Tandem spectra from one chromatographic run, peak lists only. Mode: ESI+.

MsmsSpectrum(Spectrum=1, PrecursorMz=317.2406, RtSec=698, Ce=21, mz=np.array([59.252, 64.011, 66.116, 84.490, 102.128]), intensity=np.array([103, 109, 103, 107, 999]))

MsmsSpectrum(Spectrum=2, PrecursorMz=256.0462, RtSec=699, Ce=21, mz=np.array([88.076, 194.009, 256.046]), intensity=np.array([89, 567, 999]))

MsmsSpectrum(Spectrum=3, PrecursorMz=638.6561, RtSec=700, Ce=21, mz=np.array([102.128, 126.025, 130.019, 151.023, 185.005, 338.409, 460.651, 554.718, 577.917]), intensity=np.array([999, 128, 120, 119, 112, 126, 116, 121, 128]))

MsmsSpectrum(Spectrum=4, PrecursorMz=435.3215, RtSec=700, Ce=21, mz=np.array([159.851, 163.974, 169.853, 435.326]), intensity=np.array([498, 487, 599, 999]))

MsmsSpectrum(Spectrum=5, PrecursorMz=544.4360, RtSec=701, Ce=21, mz=np.array([87.114, 125.887, 158.965, 227.084, 278.820, 306.829, 318.352, 539.033]), intensity=np.array([695, 710, 999, 946, 852, 963, 721, 750]))

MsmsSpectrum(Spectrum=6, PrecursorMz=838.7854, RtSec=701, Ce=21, mz=np.array([107.135, 113.879, 158.964, 167.878, 202.090, 430.917, 493.729, 838.785]), intensity=np.array([22, 26, 60, 24, 37, 25, 23, 999]))

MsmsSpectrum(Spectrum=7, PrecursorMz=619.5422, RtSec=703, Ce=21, mz=np.array([251.198, 267.076, 267.129, 311.095, 369.351, 411.249, 413.762, 491.139, 511.380, 520.614, 551.889, 572.959, 619.542]), intensity=np.array([78, 13, 12, 12, 20, 11, 13, 16, 14, 13, 13, 14, 999]))

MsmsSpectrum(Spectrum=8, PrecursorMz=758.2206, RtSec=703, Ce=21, mz=np.array([102.127, 149.045, 167.056, 184.073, 221.084, 239.096, 281.051, 286.741, 299.062, 326.967, 341.018, 355.070, 359.029, 415.038, 429.088, 503.108, 581.746, 758.221]), intensity=np.array([33, 86, 32, 93, 68, 69, 120, 30, 256, 27, 76, 152, 105, 98, 108, 87, 32, 999]))

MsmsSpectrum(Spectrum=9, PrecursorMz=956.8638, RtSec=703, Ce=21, mz=np.array([102.128, 124.863, 173.151, 184.073, 346.668, 733.768, 956.871]), intensity=np.array([999, 51, 73, 155, 53, 60, 507]))

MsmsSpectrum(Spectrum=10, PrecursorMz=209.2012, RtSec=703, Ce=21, mz=np.array([149.023, 167.034, 209.201]), intensity=np.array([39, 7, 999]))

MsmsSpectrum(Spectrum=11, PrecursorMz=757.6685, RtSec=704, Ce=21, mz=np.array([149.045, 184.074, 221.085, 239.095, 250.058, 281.051, 299.062, 341.019, 343.970, 355.069, 359.028, 409.164, 415.037, 429.088, 503.107, 734.284, 757.669]), intensity=np.array([212, 186, 181, 207, 123, 448, 999, 132, 119, 376, 503, 121, 343, 550, 313, 120, 967]))

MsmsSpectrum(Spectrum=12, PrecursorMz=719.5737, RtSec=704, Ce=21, mz=np.array([351.230, 719.573]), intensity=np.array([150, 999]))

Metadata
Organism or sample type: Homo sapiens; human cytomegalovirus
MS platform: Thermo Orbitrap Exploris 240
Study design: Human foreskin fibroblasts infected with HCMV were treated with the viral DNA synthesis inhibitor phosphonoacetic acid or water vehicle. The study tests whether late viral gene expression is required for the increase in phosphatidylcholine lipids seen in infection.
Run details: material: cultured primary fibroblast cells; strain: primary human foreskin fibroblasts (HFF); treatment: HCMV infection with vehicle (water); time: 72 hours post infection; method: positive mode, reversed phase C18
Title: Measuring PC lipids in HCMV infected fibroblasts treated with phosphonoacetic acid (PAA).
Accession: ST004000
